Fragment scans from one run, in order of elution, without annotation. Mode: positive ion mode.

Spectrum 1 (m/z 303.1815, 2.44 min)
303.1815 : 100 / 176.1182 : 20 / 120.0558 : 13 / 247.1191 : 11 / 260.1266 : 5 /
148.0506 : 4 / 204.0641 : 4 / 72.0815 : 2 / 176.0693 : 2 / 205.0724 : 2 /
285.0960 : 2 / 275.1873 : 2 / 177.1258 : 2 / 175.1105 : 1 / 70.0658 : 1 /
148.0748 : 1 / 204.1129 : 1 / 176.0453 : 1 / 149.1074 : 1 / 174.1032 : 1 /
122.0712 : 1 / 86.0969 : 1

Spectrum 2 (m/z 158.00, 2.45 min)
125.0027 : 100 / 97.0081 : 50 / 106.9923 : 27 / 78.9977 : 14 / 139.0181 : 4 /
158.0028 : 3 / 148.0185 : 2

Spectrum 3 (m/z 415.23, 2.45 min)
70.0659 : 100 / 415.2345 : 74 / 302.1499 : 40 / 86.0971 : 25 / 183.1493 : 10 /
188.0705 : 10 / 205.0979 : 7 / 211.1447 : 7 / 72.0815 : 6 / 146.0603 : 4 /
159.0921 : 4

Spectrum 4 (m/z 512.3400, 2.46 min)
86.0970 : 100 / 70.0659 : 86 / 512.3395 : 61 / 173.0919 : 56 / 72.0815 : 30 /
66.0582 : 29 / 199.1812 : 18 / 286.1762 : 8 / 227.1758 : 7 / 498.2639 : 5 /
397.2819 : 5 / 84.0449 : 5 / 213.1604 : 5 / 116.0711 : 4 / 147.0230 : 4 /
284.1979 : 3 / 150.0562 : 3

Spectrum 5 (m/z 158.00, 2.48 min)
125.0027 : 100 / 97.0081 : 49 / 106.9923 : 29 / 78.9977 : 14 / 139.0182 : 4 /
158.0028 : 3 / 148.0186 : 2

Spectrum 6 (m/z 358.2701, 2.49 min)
86.0970 : 100 / 227.1752 : 50 / 199.1804 : 39 / 358.2695 : 14 / 245.1861 : 6 /
70.0658 : 6 / 100.0761 : 5 / 111.0442 : 5

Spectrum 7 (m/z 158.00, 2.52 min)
125.0027 : 100 / 97.0081 : 49 / 106.9923 : 27 / 78.9977 : 15 / 139.0181 : 4 /
158.0028 : 3 / 148.0187 : 3

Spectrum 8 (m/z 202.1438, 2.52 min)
86.0970 : 100 / 132.1020 : 60 / 71.0499 : 13 / 156.1382 : 10

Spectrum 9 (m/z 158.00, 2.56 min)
125.0028 : 100 / 97.0081 : 46 / 106.9924 : 29 / 78.9977 : 15 / 139.0183 : 4 /
148.0184 : 3 / 158.0031 : 3

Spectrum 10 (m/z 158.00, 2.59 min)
125.0027 : 100 / 97.0081 : 50 / 106.9923 : 28 / 78.9977 : 15 / 139.0182 : 6 /
158.0028 : 3 / 148.0185 : 2

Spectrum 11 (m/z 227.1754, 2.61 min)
86.0970 : 100 / 227.1754 : 75 / 199.1804 : 21 / 154.1590 : 17 / 182.1541 : 16 /
69.0706 : 10 / 114.0917 : 9 / 72.0453 : 5 / 98.0968 : 3

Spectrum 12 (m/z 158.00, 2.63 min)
125.0027 : 100 / 97.0081 : 48 / 106.9923 : 29 / 78.9977 : 14 / 139.0180 : 4 /
148.0185 : 3 / 158.0026 : 2

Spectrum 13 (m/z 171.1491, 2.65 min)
171.1493 : 100 / 89.0715 : 61 / 72.0452 : 59 / 83.0862 : 14 / 55.0551 : 12 /
84.0815 : 7 / 97.0081 : 5 / 148.0186 : 5 / 69.0706 : 4 / 126.9557 : 4 /
144.9662 : 4 / 53.9400 : 2 / 121.9503 : 2 / 120.0240 : 2 / 67.0831 : 2 /
167.0602 : 2 / 125.0961 : 2 / 130.0862 : 1 / 153.1278 : 1

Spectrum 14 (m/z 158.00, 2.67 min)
125.0027 : 100 / 97.0081 : 48 / 106.9924 : 27 / 78.9977 : 14 / 139.0181 : 4 /
148.0188 : 3 / 158.0030 : 2

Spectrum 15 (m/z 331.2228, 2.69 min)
161.0921 : 100 / 331.2229 : 39 / 90.0556 : 18 / 224.1647 : 8

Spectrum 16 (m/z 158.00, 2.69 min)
125.0027 : 100 / 97.0081 : 48 / 106.9923 : 27 / 78.9976 : 15 / 139.0181 : 4 /
158.0027 : 3 / 148.0184 : 3

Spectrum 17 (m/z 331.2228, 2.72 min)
161.0920 : 100 / 331.2232 : 38 / 90.0556 : 16 / 224.1651 : 7 / 115.0870 : 3 /
70.0658 : 3

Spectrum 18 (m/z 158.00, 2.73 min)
125.0027 : 100 / 97.0081 : 49 / 106.9924 : 27 / 78.9977 : 15 / 139.0182 : 5 /
158.0029 : 3 / 148.0183 : 3

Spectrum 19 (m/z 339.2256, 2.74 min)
339.2254 : 100 / 183.0741 : 48 / 112.0372 : 3 / 302.9370 : 2 / 233.8609 : 2 /
134.0563 : 1 / 70.0656 : 1 / 101.0936 : 1 / 100.9479 : 1

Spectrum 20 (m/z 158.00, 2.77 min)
125.0027 : 100 / 97.0081 : 50 / 106.9924 : 28 / 78.9977 : 15 / 139.0181 : 5 /
158.0032 : 3 / 148.0187 : 2

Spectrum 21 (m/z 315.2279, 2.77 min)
161.0921 : 100 / 297.2173 : 88 / 90.0555 : 21 / 111.0442 : 9 / 115.0867 : 8 /
180.1749 : 6 / 81.0706 : 6 / 95.0860 : 3 / 297.1835 : 3 / 70.0657 : 2

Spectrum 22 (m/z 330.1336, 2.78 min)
312.1231 : 100 / 330.1336 : 23 / 174.0551 : 12 / 146.0604 : 9 / 266.1190 : 8 /
224.1075 : 5 / 103.0548 : 5 / 91.0547 : 4 / 86.0973 : 2 / 284.1295 : 2

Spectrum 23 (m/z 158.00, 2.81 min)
125.0028 : 100 / 97.0082 : 48 / 106.9924 : 28 / 78.9977 : 14 / 139.0183 : 5 /
130.0501 : 4 / 148.0188 : 3 / 158.0027 : 2

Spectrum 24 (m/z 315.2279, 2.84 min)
161.0922 : 100 / 297.2174 : 89 / 111.0444 : 21 / 90.0556 : 20 / 195.1017 : 6 /
81.0704 : 6 / 180.1741 : 5 / 95.0861 : 5 / 83.0499 : 5 / 115.0871 : 5 /
93.0338 : 4 / 143.0819 : 4 / 57.0707 : 4 / 67.0549 : 4 / 315.2289 : 3 /
244.1907 : 3 / 55.0551 : 3

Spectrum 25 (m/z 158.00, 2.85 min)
125.0028 : 100 / 97.0082 : 54 / 106.9924 : 30 / 78.9978 : 16 / 139.0182 : 5 /
148.0188 : 3 / 158.0027 : 3

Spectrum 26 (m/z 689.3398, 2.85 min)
689.3411 : 100 / 671.3270 : 50 / 297.1599 : 41 / 327.1706 : 39 / 72.0816 : 31 /
120.0810 : 27 / 325.1550 : 23 / 91.0548 : 18 / 605.2933 : 18 / 355.1659 : 18 /
345.1822 : 16 / 337.1544 : 16 / 198.0914 : 16 / 635.3065 : 14 / 171.0801 : 13 /
150.0914 : 13 / 653.3157 : 12 / 198.1124 : 12 / 180.1021 : 11 / 264.1224 : 10 /
132.0809 : 10 / 143.0853 : 9

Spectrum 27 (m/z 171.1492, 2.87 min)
171.1493 : 100 / 72.0452 : 55 / 89.0716 : 54 / 83.0863 : 17 / 55.0551 : 11 /
148.0183 : 6 / 126.9558 : 5 / 97.0080 : 4 / 69.0706 : 4 / 53.9398 : 3 /
144.9664 : 3 / 147.9633 : 3 / 88.9529 : 3 / 130.0079 : 3 / 111.0809 : 2 /
107.0857 : 1 / 93.0580 : 1 / 121.9505 : 1 / 97.0651 : 1

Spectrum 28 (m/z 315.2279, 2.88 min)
161.0922 : 100 / 111.0445 : 92 / 297.2175 : 82 / 57.0708 : 35 / 90.0556 : 22 /
195.1018 : 22 / 83.0499 : 21 / 93.0342 : 20 / 85.0654 : 9 / 55.0552 : 7 /
81.0706 : 7 / 69.0343 : 7 / 95.0860 : 6 / 81.0341 : 6 / 244.1907 : 5 /
115.0871 : 3 / 67.0552 : 3 / 180.1745 : 3 / 143.0815 : 3 / 65.0394 : 3 /
315.2297 : 2

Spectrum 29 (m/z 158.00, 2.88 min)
125.0028 : 100 / 97.0082 : 49 / 106.9925 : 28 / 78.9978 : 15 / 139.0185 : 5 /
158.0028 : 3 / 148.0184 : 2

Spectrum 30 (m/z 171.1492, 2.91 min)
171.1493 : 100 / 89.0716 : 58 / 72.0452 : 53 / 83.0863 : 14 / 55.0552 : 10 /
148.0188 : 8 / 97.0082 : 5 / 126.9557 : 4 / 69.0706 : 4 / 88.9530 : 3 /
130.0081 : 3 / 144.9665 : 3 / 53.9399 : 2 / 147.9647 : 1 / 153.1278 : 1 /
93.0702 : 1

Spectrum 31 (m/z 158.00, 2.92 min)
125.0028 : 100 / 97.0082 : 50 / 106.9924 : 27 / 78.9977 : 15 / 139.0182 : 5 /
148.0187 : 3 / 158.0028 : 3

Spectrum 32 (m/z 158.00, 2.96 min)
125.0028 : 100 / 97.0082 : 49 / 106.9924 : 28 / 78.9977 : 15 / 139.0183 : 5 /
158.0031 : 3 / 148.0186 : 3

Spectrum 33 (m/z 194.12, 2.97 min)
194.1177 : 100 / 135.0442 : 54 / 58.0660 : 13 / 107.0496 : 13 / 170.9729 : 6 /
141.9703 : 3 / 137.0597 : 2 / 82.9338 : 2

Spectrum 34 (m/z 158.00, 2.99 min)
125.0028 : 100 / 97.0082 : 47 / 106.9924 : 28 / 78.9977 : 15 / 139.0183 : 4 /
148.0189 : 3 / 158.0027 : 2

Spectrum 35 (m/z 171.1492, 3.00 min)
171.1493 : 100 / 72.0452 : 58 / 89.0715 : 56 / 83.0862 : 15 / 55.0552 : 11 /
148.0184 : 8 / 97.0080 : 5 / 126.9559 : 5 / 144.9662 : 4 / 69.0705 : 4 /
147.9644 : 3 / 130.0078 : 3 / 129.0698 : 3 / 53.9399 : 3 / 120.0237 : 2 /
135.1171 : 1 / 88.9529 : 1 / 143.0859 : 1 / 146.9616 : 1

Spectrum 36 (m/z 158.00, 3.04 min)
125.0028 : 100 / 97.0082 : 50 / 106.9925 : 29 / 78.9978 : 14 / 139.0183 : 5 /
148.0186 : 3 / 158.0030 : 3

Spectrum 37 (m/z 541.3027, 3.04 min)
541.3032 : 100 / 120.0811 : 88 / 86.0971 : 72 / 72.0816 : 44 / 233.1649 : 35 /
219.1492 : 22 / 261.1597 : 14 / 281.1501 : 14 / 360.2273 : 11 / 247.1451 : 11 /
182.0816 : 9 / 295.1667 : 8 / 185.1652 : 3 / 69.0707 : 3 / 136.0760 : 3 /
523.2946 : 2 / 430.3927 : 2 / 55.0552 : 2

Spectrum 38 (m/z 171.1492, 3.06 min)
171.1494 : 100 / 89.0716 : 63 / 72.0452 : 59 / 83.0863 : 17 / 55.0552 : 10 /
148.0186 : 7 / 97.0082 : 6 / 66.0451 : 4 / 130.0080 : 3 / 144.9660 : 3 /
126.9560 : 3 / 69.0706 : 3 / 147.9647 : 2 / 88.9529 : 2 / 95.0860 : 1 /
93.0582 : 1 / 53.9400 : 1

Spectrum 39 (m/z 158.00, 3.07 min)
125.0029 : 100 / 97.0082 : 49 / 106.9925 : 28 / 78.9978 : 14 / 139.0183 : 5 /
148.0187 : 3 / 158.0034 : 3

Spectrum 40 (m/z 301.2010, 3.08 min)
93.0705 : 100 / 153.0912 : 53 / 135.0806 : 37 / 111.0809 : 37 / 171.1016 : 35 /
129.0548 : 32 / 107.0860 : 32 / 79.0549 : 30 / 67.0551 : 30 / 265.1799 : 29 /
91.0548 : 26 / 247.1694 : 24 / 105.0704 : 23 / 113.0966 : 20 / 95.0862 : 19 /
99.0810 : 19 / 71.0863 : 18 / 81.0705 : 15 / 69.0343 : 15 / 83.0862 : 14 /
85.1018 : 13 / 219.1741 : 12

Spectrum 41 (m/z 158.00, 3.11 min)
125.0029 : 100 / 97.0082 : 50 / 106.9925 : 27 / 78.9978 : 15 / 139.0184 : 5 /
158.0030 : 3 / 148.0190 : 3

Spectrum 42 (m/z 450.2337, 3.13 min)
433.2074 : 100 / 155.0704 : 68 / 450.2339 : 37 / 83.0499 : 24 / 111.0445 : 21 /
217.1072 : 13 / 173.0809 : 11 / 55.0551 : 10 / 113.0603 : 8 / 389.1805 : 7 /
127.0759 : 6 / 101.0602 : 5 / 89.0240 : 2 / 73.0293 : 2

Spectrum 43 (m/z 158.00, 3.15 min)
125.0028 : 100 / 97.0082 : 48 / 106.9924 : 27 / 78.9977 : 15 / 139.0183 : 5 /
148.0188 : 3 / 158.0029 : 3

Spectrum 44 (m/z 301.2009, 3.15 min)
93.0705 : 100 / 153.0915 : 55 / 111.0810 : 46 / 135.0806 : 44 / 107.0860 : 41 /
171.1019 : 40 / 129.0551 : 33 / 67.0551 : 32 / 265.1797 : 30 / 79.0550 : 28 /
99.0812 : 27 / 247.1693 : 27 / 91.0550 : 27 / 105.0704 : 26 / 113.0969 : 23 /
71.0864 : 20 / 81.0706 : 19 / 95.0862 : 18 / 55.0552 : 16 / 85.1017 : 15 /
95.0497 : 14 / 165.1277 : 13

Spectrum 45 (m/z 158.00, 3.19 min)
125.0028 : 100 / 97.0082 : 51 / 106.9924 : 28 / 78.9978 : 14 / 139.0183 : 4 /
148.0187 : 3 / 158.0031 : 2

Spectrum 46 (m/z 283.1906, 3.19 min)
265.1804 : 100 / 129.0548 : 97 / 113.0964 : 69 / 93.0706 : 49 / 111.0445 : 49 /
135.0806 : 44 / 81.0706 : 43 / 69.0344 : 43 / 79.0550 : 43 / 107.0860 : 41 /
91.0547 : 41 / 71.0862 : 40 / 85.1020 : 40 / 67.0551 : 40 / 247.1688 : 39 /
169.0863 : 38 / 165.1273 : 37 / 99.0810 : 34 / 105.0705 : 33 / 283.1899 : 28 /
219.1742 : 27 / 205.1589 : 26

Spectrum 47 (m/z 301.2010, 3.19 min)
93.0705 : 100 / 153.0910 : 65 / 111.0809 : 48 / 265.1798 : 44 / 171.1018 : 41 /
107.0860 : 41 / 79.0550 : 38 / 135.0807 : 38 / 67.0551 : 37 / 91.0549 : 27 /
95.0861 : 26 / 247.1695 : 25 / 105.0704 : 24 / 129.0549 : 23 / 71.0863 : 23 /
99.0809 : 22 / 113.0965 : 21 / 81.0707 : 16 / 83.0863 : 15 / 69.0706 : 15 /
219.1738 : 13 / 55.0551 : 13

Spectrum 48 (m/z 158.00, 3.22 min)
125.0028 : 100 / 97.0082 : 49 / 106.9924 : 26 / 78.9977 : 14 / 139.0183 : 5 /
148.0186 : 3 / 158.0031 : 2

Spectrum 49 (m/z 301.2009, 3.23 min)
93.0705 : 100 / 153.0910 : 62 / 111.0809 : 44 / 265.1796 : 36 / 107.0861 : 35 /
171.1016 : 34 / 67.0551 : 34 / 135.0804 : 34 / 79.0550 : 28 / 129.0547 : 24 /
99.0809 : 22 / 105.0704 : 22 / 113.0965 : 21 / 71.0864 : 21 / 95.0861 : 20 /
247.1693 : 18 / 81.0705 : 18 / 91.0546 : 17 / 83.0863 : 13 / 283.1907 : 12 /
85.1019 : 12 / 69.0342 : 12

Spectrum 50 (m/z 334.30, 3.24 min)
334.2952 : 100 / 60.0452 : 63 / 316.2842 : 12 / 280.2637 : 8 / 298.2739 : 7 /
56.0502 : 2 / 81.0703 : 2 / 67.0550 : 2 / 95.0859 : 2 / 69.0703 : 1 /
55.0553 : 1 / 61.9799 : 1 / 76.8987 : 1 / 291.1331 : 1 / 109.1024 : 1

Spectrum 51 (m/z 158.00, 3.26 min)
125.0028 : 100 / 97.0082 : 50 / 106.9924 : 29 / 78.9977 : 14 / 139.0183 : 4 /
148.0186 : 3 / 158.0029 : 3

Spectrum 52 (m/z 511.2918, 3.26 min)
120.0811 : 100 / 72.0816 : 91 / 511.2921 : 73 / 219.1494 : 46 / 247.1443 : 25 /
265.1548 : 20 / 346.2128 : 10 / 166.0865 : 9 / 55.0552 : 7 / 171.1495 : 5 /
103.0543 : 3 / 199.1446 : 3

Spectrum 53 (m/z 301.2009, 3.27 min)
93.0704 : 100 / 153.0912 : 58 / 111.0809 : 52 / 107.0861 : 40 / 265.1802 : 37 /
67.0551 : 37 / 171.1019 : 35 / 79.0550 : 35 / 129.0550 : 33 / 135.0809 : 31 /
91.0550 : 28 / 71.0862 : 27 / 105.0704 : 26 / 113.0965 : 25 / 95.0861 : 22 /
69.0343 : 18 / 85.1019 : 17 / 99.0812 : 16 / 83.0864 : 10 / 81.0705 : 10 /
55.0551 : 10 / 247.1696 : 9

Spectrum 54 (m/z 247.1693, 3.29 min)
187.1483 : 100 / 247.1694 : 94 / 145.1013 : 21 / 131.0859 : 20 / 229.1588 : 20 /
105.0705 : 17 / 95.0861 : 13 / 79.0551 : 12 / 91.0547 : 12 / 93.0706 : 11 /
185.1324 : 11 / 107.0861 : 11 / 119.0860 : 10 / 201.1638 : 10 / 81.0706 : 10 /
147.1175 : 9 / 120.0813 : 8 / 211.1486 : 7 / 67.0550 : 7 / 117.0701 : 7 /
159.1166 : 7 / 109.1015 : 6

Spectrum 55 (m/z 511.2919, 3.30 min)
120.0811 : 100 / 72.0816 : 90 / 511.2922 : 79 / 219.1495 : 41 / 247.1443 : 25 /
265.1549 : 17 / 346.2124 : 13 / 55.0551 : 8 / 166.0865 : 6 / 171.1492 : 4 /
199.1448 : 3

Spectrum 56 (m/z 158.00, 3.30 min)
125.0029 : 100 / 97.0082 : 50 / 102.0919 : 28 / 106.9925 : 26 / 78.9978 : 14 /
57.0708 : 10 / 139.0184 : 4 / 148.0185 : 3 / 158.0030 : 3

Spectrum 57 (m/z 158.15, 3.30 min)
125.0028 : 100 / 97.0082 : 47 / 102.0919 : 31 / 106.9925 : 28 / 78.9978 : 16 /
57.0708 : 10 / 139.0184 : 4 / 148.0189 : 3

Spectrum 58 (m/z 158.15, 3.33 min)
125.0029 : 100 / 97.0082 : 50 / 106.9925 : 28 / 102.0919 : 16 / 78.9978 : 14 /
57.0708 : 6 / 139.0182 : 5 / 148.0188 : 3

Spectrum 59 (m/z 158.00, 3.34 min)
125.0029 : 100 / 97.0082 : 53 / 106.9925 : 27 / 102.0919 : 16 / 78.9978 : 15 /
57.0708 : 6 / 139.0183 : 5 / 148.0190 : 3 / 158.0030 : 2

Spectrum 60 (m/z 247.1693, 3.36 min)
247.1695 : 100 / 187.1483 : 71 / 229.1588 : 29 / 145.1014 : 23 / 131.0856 : 18 /
121.1015 : 17 / 91.0549 : 16 / 119.0859 : 15 / 105.0705 : 14 / 93.0704 : 13 /
81.0706 : 12 / 79.0550 : 12 / 67.0551 : 12 / 211.1485 : 11 / 185.1327 : 10 /
117.0702 : 10 / 201.1640 : 9 / 133.1014 : 9 / 95.0862 : 8 / 107.0860 : 8 /
187.1125 : 7 / 159.1172 : 6

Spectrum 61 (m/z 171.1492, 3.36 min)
171.1494 : 100 / 89.0716 : 58 / 72.0452 : 49 / 83.0863 : 15 / 148.0184 : 9 /
55.0551 : 9 / 97.0084 : 6 / 69.0706 : 4 / 144.9659 : 3 / 130.0083 : 3 /
126.9555 : 3 / 109.1017 : 3 / 88.9533 : 2 / 153.1275 : 1 / 93.0705 : 1 /
103.9401 : 1 / 53.9400 : 1 / 67.0549 : 1 / 128.9510 : 1 / 93.0533 : 1 /
129.9531 : 1 / 147.9636 : 1

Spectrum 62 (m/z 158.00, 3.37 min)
125.0029 : 100 / 97.0082 : 54 / 106.9925 : 29 / 78.9978 : 14 / 102.0919 : 7 /
139.0184 : 4 / 148.0187 : 3 / 158.0033 : 3 / 57.0708 : 3

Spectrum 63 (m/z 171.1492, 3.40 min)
171.1494 : 100 / 89.0716 : 63 / 72.0452 : 56 / 83.0863 : 16 / 55.0551 : 12 /
148.0185 : 9 / 97.0081 : 5 / 126.9557 : 4 / 69.0706 : 4 / 144.9661 : 4 /
130.0078 : 3 / 128.9512 : 1 / 53.9399 : 1 / 120.0237 : 1

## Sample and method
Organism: Penicillium viridicatum
Mass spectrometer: Q Exactive Plus
Preparation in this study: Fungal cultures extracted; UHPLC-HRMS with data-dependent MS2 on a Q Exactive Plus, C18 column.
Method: UHPLC-HRMS ddMS2 C18 Q Exactive Plus
Data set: environmental fungi dataset 01
Repository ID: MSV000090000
